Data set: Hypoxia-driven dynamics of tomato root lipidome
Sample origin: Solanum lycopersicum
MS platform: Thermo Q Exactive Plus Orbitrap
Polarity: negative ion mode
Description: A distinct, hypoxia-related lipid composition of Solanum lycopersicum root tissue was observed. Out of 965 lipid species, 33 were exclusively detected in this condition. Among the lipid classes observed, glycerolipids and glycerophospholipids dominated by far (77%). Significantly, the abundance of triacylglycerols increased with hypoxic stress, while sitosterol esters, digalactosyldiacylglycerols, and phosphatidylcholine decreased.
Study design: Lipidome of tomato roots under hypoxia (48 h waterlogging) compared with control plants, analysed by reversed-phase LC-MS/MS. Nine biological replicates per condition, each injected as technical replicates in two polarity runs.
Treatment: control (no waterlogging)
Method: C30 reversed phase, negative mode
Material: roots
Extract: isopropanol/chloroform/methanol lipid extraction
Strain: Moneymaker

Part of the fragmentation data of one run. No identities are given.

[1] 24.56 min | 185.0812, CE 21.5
dominant [over 40%]: 140.8985, 141.0910, 156.8937, 185.0809
intermediate [10 to 40%]: 71.0438, 71.0478, 125.0959, 141.9032
minor [up to 10%]: 62.8906, 68.0045, 71.0379, 71.0511, 138.8892, 167.0692

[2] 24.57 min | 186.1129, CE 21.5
dominant [over 40%]: 186.1129
intermediate [10 to 40%]: 125.0959, 158.8920
minor [up to 10%]: 52.0369, 131.1272, 139.8876, 142.8967, 181.9733

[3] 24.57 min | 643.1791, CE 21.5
dominant [over 40%]: 115.9195, 158.9745
intermediate [10 to 40%]: 100.9322
minor [up to 10%]: 131.8380

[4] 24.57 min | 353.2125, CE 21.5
dominant [over 40%]: 353.2124
intermediate [10 to 40%]: 70.7042
minor [up to 10%]: 96.0860, 168.5140, 216.2908

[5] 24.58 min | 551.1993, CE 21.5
dominant [over 40%]: 112.9843
minor [up to 10%]: 68.9942

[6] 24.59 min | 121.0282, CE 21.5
dominant [over 40%]: 121.0282
intermediate [10 to 40%]: 70.0916, 70.0959
minor [up to 10%]: 94.0285

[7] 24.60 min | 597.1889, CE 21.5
dominant [over 40%]: 115.9195, 158.9745
intermediate [10 to 40%]: 100.9321, 112.9844
minor [up to 10%]: 194.8836

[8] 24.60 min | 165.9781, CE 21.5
dominant [over 40%]: 165.9782
intermediate [10 to 40%]: 166.0500
minor [up to 10%]: 165.8364, 166.0138, 166.0880

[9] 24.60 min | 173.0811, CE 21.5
dominant [over 40%]: 111.0801, 173.0812
intermediate [10 to 40%]: 69.9184
minor [up to 10%]: 57.0327, 59.0124, 99.9246, 115.9195, 116.9271, 127.1116, 129.0544, 129.0908, 129.8780, 145.0350

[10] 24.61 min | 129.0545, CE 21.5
dominant [over 40%]: 85.0281, 99.9246, 129.0543
intermediate [10 to 40%]: 58.9554, 74.9041, 90.0828, 101.0230, 105.0906

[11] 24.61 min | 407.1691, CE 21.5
dominant [over 40%]: 112.9843
minor [up to 10%]: 137.1213, 228.8499, 356.8534

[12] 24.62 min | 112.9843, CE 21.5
dominant [over 40%]: 68.9943
minor [up to 10%]: 112.9843

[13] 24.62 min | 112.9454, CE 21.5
dominant [over 40%]: 68.9943

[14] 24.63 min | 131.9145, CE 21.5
dominant [over 40%]: 115.9194
minor [up to 10%]: 99.9245, 100.9319

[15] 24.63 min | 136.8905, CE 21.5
dominant [over 40%]: 93.0331, 136.8906
minor [up to 10%]: 108.0203

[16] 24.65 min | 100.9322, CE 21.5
dominant [over 40%]: 100.9322
minor [up to 10%]: 83.9289

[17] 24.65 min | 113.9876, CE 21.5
dominant [over 40%]: 68.9943, 69.9977
intermediate [10 to 40%]: 97.9300, 113.9877
minor [up to 10%]: 59.0486

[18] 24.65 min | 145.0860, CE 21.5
dominant [over 40%]: 100.9322, 115.9194
minor [up to 10%]: 83.0488, 99.9242, 101.0594, 101.9324, 116.9195, 116.9272, 145.0859

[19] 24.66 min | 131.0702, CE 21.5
dominant [over 40%]: 70.0778, 87.0438, 113.9249
intermediate [10 to 40%]: 85.0643, 99.9244, 131.0703
minor [up to 10%]: 59.0123, 60.9821, 69.0331, 84.9829

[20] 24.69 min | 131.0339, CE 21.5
dominant [over 40%]: 87.0438, 113.9250
intermediate [10 to 40%]: 69.9232, 69.9275, 85.0643, 99.9244, 131.0340
minor [up to 10%]: 57.0629, 95.0392, 98.9387

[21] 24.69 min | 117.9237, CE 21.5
dominant [over 40%]: 99.9244, 117.9274
intermediate [10 to 40%]: 100.9245
minor [up to 10%]: 101.9227

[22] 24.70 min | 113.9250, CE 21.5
dominant [over 40%]: 68.9943, 69.9976, 113.9249
intermediate [10 to 40%]: 97.9299
minor [up to 10%]: 59.0487, 71.0387

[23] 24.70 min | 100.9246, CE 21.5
dominant [over 40%]: 100.9322
intermediate [10 to 40%]: 99.9244, 100.9246
minor [up to 10%]: 100.9017, 100.9596, 100.9666, 101.0228

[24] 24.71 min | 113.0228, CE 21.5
dominant [over 40%]: 68.9943

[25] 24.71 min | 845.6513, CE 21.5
dominant [over 40%]: 63.9786, 186.7882, 189.7825, 279.2488, 295.2869, 355.2043, 607.8524

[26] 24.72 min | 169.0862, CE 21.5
dominant [over 40%]: 125.0959, 169.0859
intermediate [10 to 40%]: 71.0477
minor [up to 10%]: 59.8979, 71.0424, 84.8890, 97.0644, 119.9618, 125.0593, 125.8861

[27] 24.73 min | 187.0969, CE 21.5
dominant [over 40%]: 125.0959, 187.0970
intermediate [10 to 40%]: 159.8928
minor [up to 10%]: 59.0123, 62.9421, 99.9248, 115.9190, 116.9276, 126.0990, 142.8973, 143.8977, 158.8918

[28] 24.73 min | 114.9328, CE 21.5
dominant [over 40%]: 68.9943, 99.9243, 114.9328
intermediate [10 to 40%]: 70.0190
minor [up to 10%]: 65.9219, 70.0232, 97.9301

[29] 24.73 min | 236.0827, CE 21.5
dominant [over 40%]: 176.0243, 178.0400
intermediate [10 to 40%]: 91.9298, 103.9187, 174.0088, 236.0827
minor [up to 10%]: 51.0536, 71.0734, 87.9238, 107.9253, 135.9925, 145.9296, 146.9583, 190.9279, 203.9405

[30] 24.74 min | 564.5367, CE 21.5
dominant [over 40%]: 564.5361
minor [up to 10%]: 74.0232, 82.0471, 242.1280

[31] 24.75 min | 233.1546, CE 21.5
dominant [over 40%]: 233.1542
minor [up to 10%]: 70.0218, 188.9416

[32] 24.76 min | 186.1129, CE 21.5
dominant [over 40%]: 125.0959, 186.1127
minor [up to 10%]: 55.0186, 141.9044, 158.8929

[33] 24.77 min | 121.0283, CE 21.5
dominant [over 40%]: 121.0283
intermediate [10 to 40%]: 69.6538, 69.6582
minor [up to 10%]: 62.2861, 64.8300, 66.1458, 94.0285

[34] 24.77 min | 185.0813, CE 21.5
dominant [over 40%]: 140.8989, 141.0910, 185.0810
intermediate [10 to 40%]: 116.9274, 123.0803, 125.0957, 131.1203, 138.8884, 141.0548, 156.8940

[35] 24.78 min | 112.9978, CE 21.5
dominant [over 40%]: 68.9943

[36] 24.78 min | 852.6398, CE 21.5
dominant [over 40%]: 115.9194, 158.9746
intermediate [10 to 40%]: 71.0488, 100.9322
minor [up to 10%]: 71.0430, 203.0614, 276.1555

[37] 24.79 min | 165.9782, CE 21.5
dominant [over 40%]: 165.9782
intermediate [10 to 40%]: 69.9176
minor [up to 10%]: 118.8764, 140.9729

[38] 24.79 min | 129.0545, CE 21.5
dominant [over 40%]: 85.0282, 99.9246, 101.0230, 129.0542

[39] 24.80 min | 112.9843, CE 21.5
dominant [over 40%]: 68.9943
minor [up to 10%]: 112.9843

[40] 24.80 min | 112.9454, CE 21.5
dominant [over 40%]: 68.9943

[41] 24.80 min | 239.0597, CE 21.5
dominant [over 40%]: 223.0280
intermediate [10 to 40%]: 71.0477, 195.1390
minor [up to 10%]: 188.0003

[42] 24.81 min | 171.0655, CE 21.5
dominant [over 40%]: 127.0752
intermediate [10 to 40%]: 127.1118, 171.0655
minor [up to 10%]: 62.9331, 76.9916

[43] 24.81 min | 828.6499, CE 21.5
dominant [over 40%]: 281.2488, 828.6484
intermediate [10 to 40%]: 70.0114, 367.3579
minor [up to 10%]: 92.0746, 281.2172, 564.4004

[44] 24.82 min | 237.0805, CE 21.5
dominant [over 40%]: 70.9018, 92.9276, 147.0113, 204.9406
intermediate [10 to 40%]: 62.0123, 72.9745, 104.9273, 148.9547, 162.8930, 175.0069, 200.9266, 205.7588

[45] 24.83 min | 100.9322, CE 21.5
dominant [over 40%]: 100.9322
intermediate [10 to 40%]: 99.9244, 100.9246
minor [up to 10%]: 100.9664, 101.0229

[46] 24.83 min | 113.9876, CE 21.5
dominant [over 40%]: 68.9943, 69.9976
intermediate [10 to 40%]: 113.9877
minor [up to 10%]: 59.0487, 97.9297

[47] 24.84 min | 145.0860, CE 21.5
dominant [over 40%]: 115.9194
intermediate [10 to 40%]: 83.0487, 100.9323
minor [up to 10%]: 99.0803, 99.9245, 101.0595, 116.9195, 145.0861

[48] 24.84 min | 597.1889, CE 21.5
dominant [over 40%]: 115.9194, 158.9745
intermediate [10 to 40%]: 100.9321, 112.9837
minor [up to 10%]: 82.0000, 215.9927, 249.7675, 299.0574, 394.6739

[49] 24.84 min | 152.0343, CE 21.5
dominant [over 40%]: 152.0343
intermediate [10 to 40%]: 91.9299
minor [up to 10%]: 66.9636, 94.0596, 108.0440

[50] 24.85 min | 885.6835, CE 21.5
dominant [over 40%]: 69.3873
minor [up to 10%]: 87.5413, 98.2627, 111.1310, 132.1687, 149.6776, 213.3907, 305.4026, 447.1228

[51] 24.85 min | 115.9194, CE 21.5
dominant [over 40%]: 115.9194
intermediate [10 to 40%]: 99.9244

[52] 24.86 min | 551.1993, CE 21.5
dominant [over 40%]: 112.9843
intermediate [10 to 40%]: 68.9943

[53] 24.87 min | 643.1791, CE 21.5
dominant [over 40%]: 115.9195, 158.9745
intermediate [10 to 40%]: 100.9321
minor [up to 10%]: 55.0706, 177.9556, 342.3024, 445.2053

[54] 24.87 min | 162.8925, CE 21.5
dominant [over 40%]: 162.8927
minor [up to 10%]: 56.0273, 70.0216, 102.9317, 103.9267, 112.9843, 118.9231, 118.9917, 119.0493

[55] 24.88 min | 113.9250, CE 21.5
dominant [over 40%]: 68.9943, 69.9976, 113.9249
intermediate [10 to 40%]: 97.9299
minor [up to 10%]: 59.0487

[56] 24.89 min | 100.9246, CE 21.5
dominant [over 40%]: 100.9322
intermediate [10 to 40%]: 99.9244, 100.9246
minor [up to 10%]: 100.8950, 100.9024, 100.9588, 100.9664, 101.0230

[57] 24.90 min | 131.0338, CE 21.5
dominant [over 40%]: 87.0436, 99.9244, 113.9250
intermediate [10 to 40%]: 85.0643, 131.0339
minor [up to 10%]: 57.0333, 59.0124, 73.0919, 79.9206, 85.0551

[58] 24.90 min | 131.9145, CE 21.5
dominant [over 40%]: 115.9194
minor [up to 10%]: 99.9245, 100.9322

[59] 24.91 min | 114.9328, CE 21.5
dominant [over 40%]: 68.9943, 99.9243, 114.9327
intermediate [10 to 40%]: 97.9299
minor [up to 10%]: 71.0487

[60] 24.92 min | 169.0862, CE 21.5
dominant [over 40%]: 125.0958, 169.0865
minor [up to 10%]: 69.0331, 71.0487, 97.0281, 97.0642, 120.0048, 125.0602, 125.0699
